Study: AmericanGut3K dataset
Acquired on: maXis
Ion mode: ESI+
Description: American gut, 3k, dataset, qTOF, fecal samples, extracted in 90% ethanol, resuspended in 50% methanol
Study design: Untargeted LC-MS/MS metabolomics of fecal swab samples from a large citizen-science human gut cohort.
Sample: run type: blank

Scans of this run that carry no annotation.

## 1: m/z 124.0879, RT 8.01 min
83.0603	1.7
84.0504	1.5
124.0855	100.0

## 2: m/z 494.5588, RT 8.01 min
98.9817	9.2
200.8857	7.9
270.3076	6.9
296.8282	15.2
365.1340	7.6
435.3221	8.9
437.2126	7.3
465.3711	6.9
472.3301	10.2
494.5655	100.0

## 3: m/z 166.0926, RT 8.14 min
95.0861	7.3
124.0853	46.6
125.0706	15.9
136.1377	3.1
139.0459	6.3
148.0871	5.2
166.0963	100.0

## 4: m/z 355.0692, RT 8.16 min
75.0259	9.8
77.0033	9.5
111.0586	12.9
131.0819	12.2
135.0840	8.3
175.1519	8.3
313.2907	13.4
331.3013	100.0
332.3027	29.3
333.3162	8.5

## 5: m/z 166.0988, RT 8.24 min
123.1155	4.0
124.0846	52.5
125.0736	7.1
166.0970	100.0

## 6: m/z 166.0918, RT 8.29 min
84.0415	9.0
124.0855	100.0
125.0739	11.1
138.0867	4.8
150.0621	8.1
166.0949	87.4

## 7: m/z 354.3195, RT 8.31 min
77.0032	11.3
102.0396	8.1
147.0824	9.6
149.1018	7.7
309.9222	7.9
313.2930	20.6
331.3033	100.0
332.3081	20.8
337.2675	9.4
354.3185	92.1

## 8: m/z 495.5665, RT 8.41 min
98.9847	40.1
203.0870	22.2
242.2847	21.4
267.1685	42.7
278.1619	17.1
381.1684	25.6
418.0756	24.8
475.3238	21.4
493.5565	50.4
495.5599	100.0

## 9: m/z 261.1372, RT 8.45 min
117.0391	30.5
141.0712	24.4
146.0581	21.9
175.0652	100.0
203.0524	32.9
217.1461	47.6
258.8309	23.2

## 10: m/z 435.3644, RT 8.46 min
98.9268	6.2
98.9836	100.0
144.0644	3.3
179.0023	10.5
231.0060	4.0
233.0048	3.4
267.1751	3.1
432.7844	3.4
433.2985	12.3
435.3597	3.7

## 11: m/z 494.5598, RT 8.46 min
98.9846	54.3
155.0975	69.6
199.8776	47.8
222.0575	69.6
228.1544	69.6
278.0877	69.6
283.1844	100.0
337.1402	80.4
436.4172	50.0
475.4190	78.2

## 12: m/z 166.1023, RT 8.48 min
97.0607	7.7
124.0871	100.0
125.0828	4.9
126.0645	5.6
130.1060	7.4
150.0634	7.2

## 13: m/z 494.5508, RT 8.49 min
81.0696	54.8
87.0428	64.3
98.9814	66.7
270.9419	61.9
283.1713	95.2
293.0785	57.1
403.1870	52.4
418.3023	100.0
457.3411	61.9
492.5565	57.1

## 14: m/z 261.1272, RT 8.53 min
173.0091	67.5
175.0668	100.0
188.0686	60.0
220.1095	50.0
243.9667	45.0

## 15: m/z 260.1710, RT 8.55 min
128.0670	40.8
175.0655	100.0
182.0532	48.2
189.1231	35.2
198.0919	40.8
200.1642	42.6
231.2115	46.3
231.8728	53.7
241.8781	33.3

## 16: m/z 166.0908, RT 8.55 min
83.0598	18.7
124.0852	100.0
125.0738	6.6

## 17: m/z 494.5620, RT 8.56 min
99.0816	6.5
137.0081	6.1
157.1193	5.9
168.9576	9.8
174.9091	5.7
270.3206	8.7
428.2064	8.5
456.1188	5.5
492.4417	7.6
494.5649	100.0

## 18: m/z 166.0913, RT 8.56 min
81.0423	7.8
121.0632	7.1
123.9066	5.4
124.0860	100.0
125.0928	8.5

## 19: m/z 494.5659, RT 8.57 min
98.9863	8.1
131.0197	7.5
193.0836	8.6
195.1196	7.5
283.1452	6.9
283.1731	7.2
409.8190	7.2
492.4562	6.9
492.5519	12.7
494.5702	100.0

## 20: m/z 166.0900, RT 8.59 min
83.0855	8.7
123.0901	6.3
124.0856	100.0
125.0669	15.4
148.0904	7.5

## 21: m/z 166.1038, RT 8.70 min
83.0602	28.1
84.0412	5.7
107.0585	6.8
121.0384	7.4
124.0869	100.0
126.0665	6.5
148.0887	21.3
149.0940	7.1

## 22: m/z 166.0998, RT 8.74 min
84.0439	6.1
110.0515	7.1
124.0870	66.7
125.0669	6.1
166.0974	100.0

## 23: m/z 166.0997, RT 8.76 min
84.0396	2.4
118.0610	3.2
124.0873	50.2
125.0687	7.3
148.0854	2.1
151.0072	2.9
166.0969	100.0

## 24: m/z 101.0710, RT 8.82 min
100.0402	6.6
100.0739	80.2
101.0696	100.0
101.1167	5.3

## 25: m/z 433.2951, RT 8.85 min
98.9842	100.0
116.9939	6.4
194.9985	7.4
197.0093	6.2
210.9900	11.5
213.0032	9.2
361.2742	6.0
431.2672	7.0
431.3478	16.2
433.2906	25.6

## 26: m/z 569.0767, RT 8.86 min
89.0577	42.4
211.9296	37.6
264.2661	63.5
282.2785	45.9
283.2823	65.9
300.2880	78.8
310.3091	100.0
312.2551	40.0
328.2980	42.4
566.5662	62.4

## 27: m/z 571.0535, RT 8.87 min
87.0460	11.6
117.0905	10.7
168.0343	6.5
211.0419	9.9
244.1646	13.3
248.1707	7.2
389.2682	6.3
568.5737	17.9
569.4268	7.6
571.0545	100.0

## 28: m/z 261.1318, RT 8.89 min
130.0656	7.7
147.0627	7.4
175.0624	17.2
176.0600	6.5
235.2081	9.2
261.1314	100.0

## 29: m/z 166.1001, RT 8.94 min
84.0427	3.5
96.0774	5.5
124.0598	4.4
124.0868	81.1
125.0789	8.2
148.0854	9.0
166.0961	100.0

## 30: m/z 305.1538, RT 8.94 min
92.0549	9.7
127.0749	5.1
305.1549	100.0

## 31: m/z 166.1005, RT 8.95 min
84.0425	9.9
123.0885	3.8
124.0853	100.0
125.0701	19.0
126.8337	5.3
148.0809	5.3
153.0596	7.1

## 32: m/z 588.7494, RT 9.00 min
153.9915	73.8
154.0777	83.3
190.9048	81.0
206.1286	90.4
213.1012	100.0
218.8735	73.8
227.0728	73.8
302.2101	83.3
302.7093	78.6
383.2677	76.2

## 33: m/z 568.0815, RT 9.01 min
117.0893	34.7
173.0942	18.4
234.1714	16.9
282.2830	100.0
310.3126	58.7
311.3137	22.3
328.3369	16.9
565.5681	35.0
566.3278	19.3
566.5624	32.3

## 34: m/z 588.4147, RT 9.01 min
137.0711	54.5
186.1216	80.3
380.2381	56.1
430.0402	44.0
448.2959	51.5
475.1796	57.6
522.0927	56.1
531.2514	100.0
531.3871	83.3
563.3771	44.0

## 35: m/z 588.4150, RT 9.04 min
99.0786	23.5
101.0799	26.5
117.0896	100.0
233.1781	24.2
244.1647	25.0
256.1519	32.6
310.3070	28.8
563.7117	31.1
574.8768	37.1
585.2973	24.2

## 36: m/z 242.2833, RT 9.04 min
85.1015	13.5
242.2850	100.0

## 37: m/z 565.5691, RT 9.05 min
175.1338	14.2
281.2903	19.4
282.2809	100.0
299.3080	18.8
300.2835	9.9
309.3255	17.2
310.3084	45.3
311.3142	16.8
562.3185	13.1
565.5699	55.0

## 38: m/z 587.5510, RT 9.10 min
117.0866	17.5
146.1127	21.3
175.1306	14.6
185.8833	16.9
267.1756	10.2
419.1260	14.3
420.1270	12.4
502.8780	12.1
531.2453	17.5
587.5524	100.0

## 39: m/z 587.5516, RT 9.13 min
89.0599	4.2
117.0936	13.7
139.9927	5.0
157.1064	5.6
184.0542	5.6
209.1211	3.5
214.1140	4.7
243.9368	3.6
585.5352	3.9
587.5519	100.0

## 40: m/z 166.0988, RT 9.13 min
83.0593	6.0
84.0439	10.7
85.0484	3.5
98.0989	3.8
123.8656	3.8
124.0851	59.8
141.0667	4.2
148.0880	5.6
151.0092	3.1
166.0965	100.0

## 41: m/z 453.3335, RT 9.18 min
98.9844	5.7
119.0343	5.7
187.0366	100.0
188.0409	15.1
189.0417	5.7
379.1981	5.7
393.1452	5.3
407.1491	4.6
450.2007	4.8
453.3309	78.7

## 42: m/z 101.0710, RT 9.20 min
84.0430	3.8
101.0699	100.0

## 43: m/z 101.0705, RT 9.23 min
98.0067	5.5
101.0704	100.0

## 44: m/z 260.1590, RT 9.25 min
80.9517	55.4
110.1057	42.9
134.0677	60.7
138.1057	100.0
156.8662	57.1
160.1558	39.3
188.0707	96.4
199.0734	55.4
205.0587	51.8
231.0230	42.9

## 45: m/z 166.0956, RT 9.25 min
83.0568	4.4
84.0432	3.9
107.9646	1.7
124.0866	63.6
125.0525	1.8
125.0823	2.1
126.0741	1.9
127.0460	1.9
148.0768	1.6
166.0953	100.0

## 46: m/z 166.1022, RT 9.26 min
83.0584	4.8
84.0578	2.9
117.0552	3.7
123.0766	3.5
124.0864	100.0
125.0705	7.8
125.0879	7.5
148.0827	2.9
149.0978	3.4

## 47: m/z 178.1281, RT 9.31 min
91.0536	44.8
95.0604	31.3
111.0927	61.2
119.0471	100.0
132.0809	41.8
136.0888	41.8
138.1074	37.3
142.9439	28.4

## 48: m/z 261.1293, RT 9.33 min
125.9025	3.8
134.0998	5.6
146.0605	4.0
151.0645	4.3
164.1121	4.8
175.0631	7.4
187.0955	6.6
202.1372	4.0
231.8991	4.4
261.1304	100.0

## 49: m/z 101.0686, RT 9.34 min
100.0508	7.1
100.0758	21.1
101.0704	100.0
101.1019	3.9

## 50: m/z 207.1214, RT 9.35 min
83.0585	18.9
134.9286	11.2
135.0416	12.6
147.0863	24.5
148.0886	100.0
149.0877	23.1
150.0648	48.9
164.1174	19.6
165.1148	57.3
167.0820	17.5

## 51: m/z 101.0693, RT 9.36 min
88.2667	3.8
101.0696	100.0

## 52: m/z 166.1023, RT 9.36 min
83.0592	6.9
84.0433	13.2
85.0413	2.8
98.0580	5.0
107.0595	3.0
113.0724	3.0
124.0587	2.9
124.0863	100.0
125.0863	6.3
148.0907	3.1

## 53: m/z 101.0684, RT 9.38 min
83.0425	6.5
101.0703	100.0

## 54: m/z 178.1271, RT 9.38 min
98.0590	43.7
109.0630	29.6
119.0488	100.0
125.9633	22.5
133.0742	47.9
134.0957	22.5
150.1302	39.4

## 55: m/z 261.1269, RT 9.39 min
106.0656	7.2
162.0250	5.6
164.1049	4.5
175.0635	15.1
176.0643	10.7
259.0756	5.2
261.1293	100.0

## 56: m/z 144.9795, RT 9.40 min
104.0469	26.5
121.9653	100.0
123.9644	14.2
131.9609	47.5
144.9788	23.5

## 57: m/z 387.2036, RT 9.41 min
80.9484	6.9
135.1202	6.9
137.0598	9.1
295.1808	8.5
341.1920	9.1
347.3102	7.1
371.2274	17.3
385.2549	13.7
385.3033	17.3
387.2038	100.0

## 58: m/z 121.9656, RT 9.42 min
80.9412	7.6
81.0577	12.1
94.0720	10.3
107.0590	9.4
121.9642	100.0

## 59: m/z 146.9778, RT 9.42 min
104.0452	54.8
122.9576	9.7
123.9636	100.0
130.0226	10.7
133.9573	18.7
146.9776	37.8

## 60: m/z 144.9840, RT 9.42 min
85.0369	11.7
87.0205	4.9
101.0675	5.3
103.0502	7.2
104.0460	8.8
121.9659	100.0
122.9675	5.5
131.9607	27.5
144.9810	60.4

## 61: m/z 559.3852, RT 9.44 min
101.0591	11.9
124.0896	11.9
125.0964	12.6
224.9763	11.2
284.8228	10.2
457.2884	12.6
515.3225	18.0
545.5677	10.5
557.5386	19.0
559.3790	100.0

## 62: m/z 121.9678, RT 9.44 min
81.0436	100.0

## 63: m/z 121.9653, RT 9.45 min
82.0447	12.0
82.0633	18.0
121.9666	100.0

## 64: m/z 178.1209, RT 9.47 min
119.0486	27.0
125.0782	6.0
136.0893	5.5
138.1126	5.5
148.0871	6.0
150.0774	8.0
178.1228	100.0

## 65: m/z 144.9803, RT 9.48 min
86.0364	2.1
87.0171	5.1
103.9549	2.1
104.0439	13.9
121.9387	2.2
121.9651	100.0
123.9651	2.7
126.0931	4.1
131.9612	15.3
144.9814	27.8

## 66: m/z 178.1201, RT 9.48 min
91.0527	33.9
119.0489	100.0
137.0699	15.0
137.1084	21.3
138.0659	15.7
147.0892	20.5

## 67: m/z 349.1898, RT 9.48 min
133.0882	36.4
162.8983	28.4
209.9092	25.0
227.1996	23.9
283.0898	31.8
309.0529	23.9
333.3035	29.5
347.1303	48.9
347.1710	100.0

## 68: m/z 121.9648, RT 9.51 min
121.0731	12.2
121.9654	100.0
122.0706	45.8
122.0961	48.8

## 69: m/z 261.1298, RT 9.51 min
90.9734	8.6
126.0281	5.7
160.0960	6.2
161.0778	6.7
162.1254	6.7
175.0556	6.7
176.0659	13.4
179.0890	5.5
261.1282	100.0

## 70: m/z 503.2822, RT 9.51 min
158.9887	7.4
207.1219	8.3
254.9823	10.6
427.2273	9.6
500.3536	7.7
501.2391	7.7
501.3408	15.4
501.3726	14.7
501.5088	11.9
503.2829	100.0

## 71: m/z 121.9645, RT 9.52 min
95.0580	8.2
121.9657	100.0

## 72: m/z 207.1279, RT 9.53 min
124.0899	9.0
148.0479	4.7
148.0903	8.1
149.0706	7.3
149.1156	9.9
165.1102	43.3
166.0988	5.8
166.1172	10.5
207.1246	100.0

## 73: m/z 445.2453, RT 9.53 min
151.0105	7.5
199.0557	10.2
227.0757	7.8
235.1661	8.4
236.0654	9.9
278.1263	8.1
399.2331	11.4
443.3015	36.5
443.3307	59.6
445.2416	100.0

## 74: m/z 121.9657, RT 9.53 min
80.9481	9.5
105.0701	10.6
121.9658	100.0

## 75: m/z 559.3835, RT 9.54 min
87.0439	11.9
95.0827	8.8
190.8947	15.6
203.1325	9.8
216.8457	10.1
233.0280	11.6
457.8636	9.8
459.3575	9.4
556.3799	10.4
559.3829	100.0

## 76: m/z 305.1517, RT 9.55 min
80.9453	77.8
95.0843	72.2
135.1162	77.8
138.9045	80.6
213.2401	100.0
243.0719	75.0
247.1212	69.4
260.1110	63.9
289.1825	80.6
303.2995	86.1

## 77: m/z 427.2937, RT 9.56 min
87.0463	64.2
90.9745	73.6
122.9823	51.0
139.1143	49.1
191.8998	100.0
216.9185	49.1
314.8320	43.4
336.3219	49.1
381.3448	62.3
384.9071	51.0

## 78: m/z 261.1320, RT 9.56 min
90.9772	2.5
135.0005	2.7
158.0613	4.6
161.0680	2.5
172.0452	2.8
173.1089	2.3
189.0769	3.1
193.0845	2.2
218.1046	2.1
261.1298	100.0

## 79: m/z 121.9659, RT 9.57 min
121.9128	27.3
121.9660	100.0
122.0752	30.5
122.0936	72.7

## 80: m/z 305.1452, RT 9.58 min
80.9483	48.0
91.0507	42.7
113.0584	50.7
121.0976	29.3
190.0148	32.0
237.1149	34.7
249.1064	42.7
273.2240	33.3
303.1420	100.0
303.3183	50.7

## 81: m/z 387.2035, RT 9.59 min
89.0608	6.9
95.0926	9.7
109.0947	6.6
283.1733	12.5
339.3396	8.2
342.1946	9.4
385.2553	28.1
385.2826	26.0
385.3835	7.1
387.2007	100.0

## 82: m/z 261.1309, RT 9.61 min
90.9747	4.4
123.0551	3.8
126.0299	3.8
132.0832	5.0
135.0538	4.6
175.0617	16.7
202.0791	3.8
222.0948	3.4
261.1325	100.0

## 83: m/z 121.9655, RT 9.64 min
121.0717	28.1
121.9659	100.0
122.0657	26.4
122.0939	38.1

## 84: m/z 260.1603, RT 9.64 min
90.9722	100.0
174.1119	31.2
175.0612	50.0
176.1031	19.5
189.1164	18.0
230.1292	25.8
247.0540	18.8

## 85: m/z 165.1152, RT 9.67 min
83.0612	12.4
95.0614	4.3
98.0610	4.4
124.0851	58.2
124.9039	2.7
125.0688	5.6
148.0846	8.8
149.0923	2.7
165.1122	100.0

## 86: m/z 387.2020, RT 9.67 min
117.0882	8.4
184.1342	6.6
189.0165	8.6
190.9016	6.3
285.1339	9.9
327.1829	8.1
341.2033	8.4
385.2599	51.3
385.2908	22.3
387.2019	100.0

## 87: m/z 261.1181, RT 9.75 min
87.9711	60.0
147.0665	62.5
176.0622	100.0
198.2264	70.0
218.8580	62.5
219.1207	57.5
234.9640	57.5
241.9438	92.5
242.2032	77.5
259.1117	60.0

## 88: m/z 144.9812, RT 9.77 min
85.0373	2.5
121.9656	100.0
123.9665	4.1
131.9608	26.0
144.9806	24.6

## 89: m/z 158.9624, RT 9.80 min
90.9747	100.0
135.9817	6.7
137.0279	14.1

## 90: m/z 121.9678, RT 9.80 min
121.0264	10.7
121.9626	100.0
122.0728	23.7
122.0976	17.2

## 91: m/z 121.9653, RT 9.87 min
121.9632	100.0
122.0918	19.2

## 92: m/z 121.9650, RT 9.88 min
80.0461	8.5
82.0646	18.2
83.0601	7.2
98.9527	8.5
107.0718	8.8
121.9660	100.0

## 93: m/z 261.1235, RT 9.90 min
80.9466	39.2
86.9928	49.0
90.9745	51.0
152.0470	49.0
163.1274	100.0
205.1211	49.0
214.0963	51.0
220.1670	54.9
259.1138	45.1

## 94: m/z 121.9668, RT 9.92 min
80.0487	12.9
103.9537	12.9
121.9670	100.0

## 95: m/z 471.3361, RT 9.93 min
132.9946	51.1
170.0378	93.3
233.1074	100.0
283.1722	71.1
332.9882	86.7
423.3176	55.5
433.0211	57.8
451.2246	66.7
469.3177	75.5
469.3829	97.8

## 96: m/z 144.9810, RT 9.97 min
121.9652	100.0
131.9604	18.6
144.9817	32.3

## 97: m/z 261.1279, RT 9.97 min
90.9758	17.4
95.0494	2.9
158.9687	3.7
164.1130	5.1
177.1042	5.7
178.9805	3.4
179.1328	4.1
188.0679	3.7
224.1119	3.4
261.1299	100.0

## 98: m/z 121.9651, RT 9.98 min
82.0624	5.1
121.9643	100.0

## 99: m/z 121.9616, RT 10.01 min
121.0035	3.6
121.9659	100.0
122.0738	9.7
122.0958	22.2

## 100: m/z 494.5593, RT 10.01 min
158.9624	7.9
190.9034	7.5
195.0014	8.5
290.1287	7.0
375.9277	8.7
437.1994	9.0
477.2920	6.8
492.3556	7.5
492.5539	15.8
494.5642	100.0
